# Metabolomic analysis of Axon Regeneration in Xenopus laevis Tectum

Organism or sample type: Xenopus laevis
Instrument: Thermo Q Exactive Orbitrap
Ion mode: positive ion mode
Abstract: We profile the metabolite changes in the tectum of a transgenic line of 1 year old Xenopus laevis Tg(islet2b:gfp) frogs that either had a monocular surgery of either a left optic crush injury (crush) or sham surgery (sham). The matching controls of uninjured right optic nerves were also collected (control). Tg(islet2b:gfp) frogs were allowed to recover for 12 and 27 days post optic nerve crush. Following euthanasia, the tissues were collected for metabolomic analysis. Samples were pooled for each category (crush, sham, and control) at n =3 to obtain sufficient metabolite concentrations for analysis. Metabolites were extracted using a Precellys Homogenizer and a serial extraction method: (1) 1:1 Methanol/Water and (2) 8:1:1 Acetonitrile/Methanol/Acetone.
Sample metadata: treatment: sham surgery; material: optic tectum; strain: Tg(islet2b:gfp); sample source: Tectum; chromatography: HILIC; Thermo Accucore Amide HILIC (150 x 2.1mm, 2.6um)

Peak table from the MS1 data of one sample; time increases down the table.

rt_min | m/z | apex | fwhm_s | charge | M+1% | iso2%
14.76 | 90.0917 | 6.2e4 | 4 | - | - | -
14.86 | 125.1072 | 3.7e5 | 3 | - | - | -
14.86 | 87.1002 | 3.7e5 | 4 | - | - | -
14.86 | 155.1441 | 3.3e5 | 4 | - | - | -
14.86 | 95.0607 | 2.7e5 | 4 | - | - | -
14.86 | 100.1123 | 2.3e5 | 4 | - | - | -
14.86 | 286.3370 | 2.0e5 | 4 | - | - | -
14.86 | 81.0452 | 1.9e5 | 4 | - | - | -
14.86 | 121.0162 | 1.8e5 | 4 | - | - | -
14.86 | 123.0790 | 1.7e5 | 4 | - | - | -
14.86 | 685.3905 | 1.6e5 | 4 | - | - | -
14.86 | 257.3024 | 1.6e5 | 4 | - | - | -
14.86 | 115.1230 | 1.3e5 | 4 | - | - | -
14.86 | 354.1475 | 1.2e5 | 4 | - | - | -
14.86 | 509.2859 | 1.0e5 | 4 | - | - | -
14.86 | 81.9883 | 9.6e4 | 4 | - | - | -
14.86 | 228.2680 | 9.5e4 | 4 | - | - | -
14.86 | 453.2082 | 9.2e4 | 4 | - | - | -
14.86 | 147.1205 | 9.1e4 | 4 | - | - | -
14.86 | 729.4165 | 9.1e4 | 4 | 1 | 58 | -
14.86 | 233.2005 | 8.8e4 | 4 | - | - | -
14.86 | 212.1487 | 8.4e4 | 4 | - | - | -
14.86 | 268.2110 | 8.0e4 | 4 | - | - | -
14.86 | 172.1691 | 7.7e4 | 4 | - | - | -
14.86 | 169.1597 | 7.7e4 | 4 | - | - | -
14.86 | 284.3219 | 7.6e4 | 5 | - | - | -
14.86 | 665.4642 | 6.9e4 | 4 | - | - | -
14.86 | 328.3200 | 6.9e4 | 4 | - | - | -
14.86 | 472.3621 | 6.7e4 | 4 | - | - | -
14.86 | 320.2937 | 6.6e4 | 4 | - | - | -
14.86 | 126.1276 | 6.5e4 | 4 | - | - | -
14.86 | 497.2345 | 6.2e4 | 4 | - | - | -
14.93 | 87.0920 | 2.1e5 | 4 | - | - | -
14.98 | 144.9819 | 9.4e5 | 4 | - | - | -
14.98 | 324.1504 | 8.9e5 | 4 | 1 | 17 | -
14.98 | 360.3616 | 8.7e5 | 4 | 1 | 22 | -
14.98 | 263.0883 | 8.7e5 | 4 | 1 | 21 | -
14.98 | 155.1442 | 8.4e5 | 4 | - | - | -
14.98 | 353.1445 | 7.9e5 | 4 | 1 | 24 | -
14.98 | 139.1228 | 7.7e5 | 4 | 1 | 8 | -
14.98 | 217.1043 | 7.6e5 | 4 | - | - | -
14.98 | 100.1124 | 7.4e5 | 4 | 1 | 7 | -
14.98 | 116.1071 | 6.6e5 | 4 | - | - | -
14.98 | 95.0608 | 6.6e5 | 4 | - | - | -
14.98 | 130.1589 | 6.5e5 | 4 | - | - | -
14.98 | 313.1978 | 6.0e5 | 4 | 1 | 14 | -
14.98 | 296.2942 | 5.8e5 | 4 | - | - | -
14.98 | 576.4093 | 5.0e5 | 4 | 1 | 31 | -
14.98 | 597.3385 | 4.8e5 | 4 | 1 | 32 | -
14.98 | 305.1563 | 4.8e5 | 4 | - | - | -
14.98 | 641.3647 | 4.6e5 | 4 | 1 | 24 | -
14.98 | 553.3125 | 4.6e5 | 5 | 1 | 27 | -
14.98 | 620.4354 | 4.3e5 | 4 | 1 | 32 | -
14.98 | 277.1135 | 4.3e5 | 4 | - | - | -
14.98 | 261.1303 | 4.1e5 | 4 | 1 | 10 | -
14.98 | 346.3097 | 4.0e5 | 4 | 1 | 26 | -
14.98 | 123.0791 | 4.0e5 | 4 | - | - | -
14.98 | 215.1250 | 3.9e5 | 4 | 1 | 13 | -
14.98 | 532.3831 | 3.9e5 | 4 | 1 | 25 | -
14.98 | 146.9801 | 3.8e5 | 4 | - | - | -
14.98 | 141.1384 | 3.8e5 | 4 | - | - | -
14.98 | 81.0453 | 3.8e5 | 4 | - | - | -
14.98 | 196.2056 | 3.5e5 | 4 | 1 | 15 | -
14.98 | 193.1332 | 3.4e5 | 4 | - | - | -
14.98 | 312.2889 | 3.4e5 | 4 | 1 | 27 | -
14.98 | 685.3911 | 3.3e5 | 4 | - | - | -
14.98 | 160.1330 | 3.3e5 | 4 | - | - | -
14.98 | 493.3123 | 3.2e5 | 4 | 1 | 26 | -
14.98 | 118.0863 | 3.2e5 | 4 | - | - | -
14.98 | 318.2915 | 3.1e5 | 4 | - | - | -
14.98 | 119.1180 | 3.1e5 | 4 | - | - | -
14.98 | 664.4614 | 3.1e5 | 4 | 1 | 36 | -
14.98 | 129.1386 | 3.0e5 | 4 | - | - | -
14.98 | 226.9510 | 2.9e5 | 4 | - | - | -
14.98 | 349.1824 | 2.9e5 | 5 | - | - | -
14.98 | 318.2785 | 2.9e5 | 4 | - | - | -
14.98 | 365.1564 | 2.9e5 | 5 | 1 | 12 | -
14.98 | 182.1900 | 2.9e5 | 4 | - | - | -
14.98 | 337.1456 | 2.9e5 | 4 | 1 | 12 | -
14.98 | 509.2865 | 2.8e5 | 4 | - | - | -
14.98 | 127.1229 | 2.7e5 | 4 | - | - | -
14.98 | 270.2785 | 2.6e5 | 5 | - | - | -
14.98 | 389.1767 | 2.5e5 | 4 | - | - | -
14.98 | 331.2083 | 2.5e5 | 4 | - | - | -
14.98 | 314.3045 | 2.4e5 | 4 | - | - | -
14.98 | 122.0964 | 2.4e5 | 5 | - | - | -
14.98 | 488.3568 | 2.4e5 | 4 | 1 | 27 | -
14.98 | 228.2682 | 2.4e5 | 5 | - | - | -
14.98 | 308.2423 | 2.4e5 | 4 | - | - | -
14.98 | 344.2271 | 2.4e5 | 4 | - | - | -
14.98 | 321.1303 | 2.3e5 | 5 | - | - | -
14.98 | 255.1561 | 2.3e5 | 4 | - | - | -
14.98 | 340.3202 | 2.3e5 | 5 | - | - | -
14.98 | 356.3150 | 2.3e5 | 4 | - | - | -
14.98 | 240.1800 | 2.3e5 | 4 | - | - | -
14.98 | 280.2993 | 2.3e5 | 5 | - | - | -
14.98 | 409.1825 | 2.2e5 | 4 | - | - | -
14.98 | 581.3645 | 2.2e5 | 5 | 1 | 33 | -
14.98 | 114.1278 | 2.2e5 | 4 | - | - | -
14.98 | 708.4875 | 2.1e5 | 4 | 1 | 42 | -
14.98 | 391.1924 | 2.1e5 | 4 | - | - | -
14.98 | 205.1907 | 2.1e5 | 4 | - | - | -
14.98 | 94.0655 | 2.1e5 | 4 | - | - | -
14.98 | 729.4168 | 2.1e5 | 5 | 1 | 57 | -
14.98 | 172.1693 | 2.0e5 | 5 | - | - | -
14.98 | 158.1537 | 2.0e5 | 4 | - | - | -
14.98 | 537.3386 | 2.0e5 | 4 | 1 | 39 | -
14.98 | 330.3148 | 2.0e5 | 4 | - | - | -
14.98 | 388.2531 | 2.0e5 | 4 | - | - | -
14.98 | 300.2010 | 2.0e5 | 4 | - | - | -
14.98 | 108.0810 | 2.0e5 | 4 | - | - | -
14.98 | 141.1020 | 1.9e5 | 4 | - | - | -
14.98 | 202.1797 | 1.9e5 | 4 | - | - | -
14.98 | 106.1114 | 1.9e5 | 5 | - | - | -
14.98 | 233.2008 | 1.9e5 | 4 | - | - | -
14.98 | 302.2835 | 1.9e5 | 5 | 1 | 25 | -
14.98 | 625.3908 | 1.8e5 | 4 | - | - | -
14.98 | 136.1119 | 1.8e5 | 4 | - | - | -
14.98 | 432.2793 | 1.7e5 | 4 | 1 | 19 | -
14.98 | 326.3773 | 1.7e5 | 5 | - | - | -
14.98 | 104.0789 | 1.7e5 | 7 | - | - | -
14.98 | 101.1077 | 1.7e5 | 4 | - | - | -
14.98 | 368.3514 | 1.7e5 | 5 | - | - | -
14.98 | 251.1848 | 1.7e5 | 4 | - | - | -
14.98 | 371.0913 | 1.7e5 | 5 | - | - | -
14.98 | 348.3251 | 1.6e5 | 5 | - | - | -
14.98 | 296.2425 | 1.6e5 | 4 | - | - | -
14.98 | 336.2736 | 1.6e5 | 4 | - | - | -
14.98 | 106.0653 | 1.6e5 | 4 | - | - | -
14.98 | 193.1810 | 1.6e5 | 5 | - | - | -
14.98 | 393.2084 | 1.6e5 | 5 | - | - | -
14.98 | 233.0781 | 1.6e5 | 4 | - | - | -
14.98 | 212.1488 | 1.6e5 | 4 | - | - | -
14.98 | 497.2345 | 1.6e5 | 5 | - | - | -
14.98 | 188.1641 | 1.5e5 | 5 | - | - | -
14.98 | 254.2836 | 1.5e5 | 4 | - | - | -
14.98 | 120.0808 | 1.5e5 | 4 | - | - | -
14.98 | 183.1489 | 1.5e5 | 5 | - | - | -
14.98 | 104.1094 | 1.5e5 | 5 | - | - | -
14.98 | 169.1696 | 1.5e5 | 5 | - | - | -
14.98 | 71.0736 | 1.5e5 | 5 | - | - | -
14.98 | 669.4169 | 1.4e5 | 5 | 1 | 31 | -
14.98 | 116.1435 | 1.4e5 | 5 | - | - | -
14.98 | 320.2940 | 1.4e5 | 5 | - | - | -
14.98 | 174.1486 | 1.4e5 | 5 | - | - | -
14.98 | 476.3053 | 1.4e5 | 4 | - | - | -
14.98 | 156.0419 | 1.4e5 | 4 | - | - | -
14.98 | 144.1381 | 1.4e5 | 5 | - | - | -
14.98 | 148.1329 | 1.4e5 | 5 | - | - | -
14.98 | 449.2861 | 1.4e5 | 5 | - | - | -
14.98 | 328.3202 | 1.4e5 | 4 | - | - | -
14.98 | 81.9883 | 1.3e5 | 5 | - | - | -
14.98 | 370.3670 | 1.3e5 | 4 | - | - | -
14.98 | 155.1540 | 1.3e5 | 6 | - | - | -
14.98 | 104.1042 | 1.3e5 | 5 | - | - | -
14.98 | 221.1856 | 1.3e5 | 5 | - | - | -
14.98 | 114.0663 | 1.3e5 | 4 | - | - | -
14.98 | 631.2997 | 1.3e5 | 5 | - | - | -
14.98 | 773.4430 | 1.3e5 | 5 | - | - | -
14.98 | 752.5136 | 1.3e5 | 5 | - | - | -
14.98 | 117.1023 | 1.3e5 | 5 | - | - | -
14.98 | 200.2005 | 1.2e5 | 4 | - | - | -
14.98 | 126.1277 | 1.2e5 | 6 | - | - | -
14.98 | 250.2007 | 1.2e5 | 4 | - | - | -
14.98 | 140.0680 | 1.2e5 | 5 | - | - | -
14.98 | 272.2941 | 1.2e5 | 4 | - | - | -
14.98 | 169.1333 | 1.2e5 | 4 | - | - | -
14.98 | 444.3307 | 1.2e5 | 5 | - | - | -
14.98 | 186.1849 | 1.2e5 | 5 | - | - | -
14.98 | 268.2112 | 1.2e5 | 4 | - | - | -
14.98 | 587.2733 | 1.2e5 | 5 | - | - | -
14.98 | 222.1696 | 1.1e5 | 4 | - | - | -
14.98 | 425.2863 | 1.1e5 | 5 | - | - | -
14.98 | 289.1404 | 1.1e5 | 5 | - | - | -
14.98 | 242.2837 | 1.1e5 | 5 | - | - | -
14.98 | 472.3621 | 1.1e5 | 5 | - | - | -
14.98 | 214.2161 | 1.1e5 | 5 | - | - | -
14.98 | 109.0762 | 1.1e5 | 4 | - | - | -
14.98 | 437.2345 | 1.1e5 | 5 | - | - | -
14.98 | 328.2321 | 1.1e5 | 4 | - | - | -
14.98 | 84.0642 | 1.1e5 | 5 | - | - | -
14.98 | 242.9249 | 1.1e5 | 5 | - | - | -
14.98 | 294.2786 | 1.0e5 | 5 | - | - | -
14.98 | 270.3149 | 1.0e5 | 5 | - | - | -
14.98 | 375.1612 | 1.0e5 | 5 | - | - | -
14.98 | 108.0577 | 1.0e5 | 5 | - | - | -
14.98 | 520.3315 | 1.0e5 | 5 | - | - | -
14.98 | 796.5397 | 9.9e4 | 5 | - | - | -
14.98 | 368.4243 | 9.8e4 | 5 | - | - | -
14.98 | 176.1430 | 9.4e4 | 5 | - | - | -
14.98 | 104.1035 | 9.2e4 | 5 | - | - | -
14.98 | 91.0545 | 9.1e4 | 5 | - | - | -
14.98 | 90.0918 | 9.0e4 | 4 | - | - | -
14.98 | 195.1223 | 9.0e4 | 4 | - | - | -
14.98 | 294.9384 | 8.8e4 | 5 | - | - | -
14.98 | 713.4430 | 8.6e4 | 5 | - | - | -
14.98 | 173.0781 | 8.4e4 | 4 | - | - | -
14.98 | 271.1509 | 8.3e4 | 5 | - | - | -
14.98 | 128.1433 | 7.9e4 | 5 | - | - | -
14.98 | 543.2472 | 7.8e4 | 5 | - | - | -
